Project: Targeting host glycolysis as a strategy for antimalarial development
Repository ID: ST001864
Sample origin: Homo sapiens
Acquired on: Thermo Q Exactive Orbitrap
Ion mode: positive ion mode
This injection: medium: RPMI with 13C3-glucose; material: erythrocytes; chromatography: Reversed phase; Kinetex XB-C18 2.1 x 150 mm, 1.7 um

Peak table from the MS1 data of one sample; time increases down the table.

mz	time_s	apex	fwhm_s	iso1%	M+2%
181.988	6	7.4e4	3	-	-
109.077	7	6.2e4	5	-	-
158.118	10	7.1e4	50	-	-
86.033	11	7.3e4	38	-	-
308.091	11	7.1e4	49	-	-
131.086	11	6.8e4	10	-	-
188.128	11	6.7e4	51	-	-
213.941	11	6.4e4	13	-	-
109.077	11	5.8e4	8	-	-
174.113	13	7.7e4	47	-	-
175.112	13	5.8e4	5	-	-
275.889	14	8.8e4	32	-	-
191.081	14	7.1e4	6	-	-
163.148	14	6.8e4	10	-	-
148.933	14	6.4e4	18	-	-
168.066	14	6.1e4	45	-	-
355.855	15	6.4e4	4	-	-
100.015	16	5.8e4	8	-	-
130.131	16	5.5e4	14	-	-
209.190	17	5.9e4	41	-	-
236.957	17	5.3e4	9	-	-
392.287	18	6.5e4	40	-	-
192.138	18	6.1e4	7	-	-
73.029	19	7.3e4	53	-	-
145.104	19	7.2e4	11	-	-
373.098	19	6.7e4	5	-	-
149.045	19	6.0e4	16	-	-
108.045	19	6.0e4	7	-	-
154.942	19	1.2e5	53	-	-
173.081	19	9.6e4	54	-	-
161.060	19	6.7e4	51	-	-
100.073	19	6.4e4	21	-	-
329.005	19	6.0e4	22	-	-
81.053	19	5.2e4	4	-	-
327.008	20	5.7e4	5	-	-
191.081	21	6.3e4	41	-	-
419.315	23	6.7e4	40	-	-
175.955	23	6.7e4	8	-	-
163.148	23	6.6e4	38	-	-
116.090	23	6.5e4	23	-	-
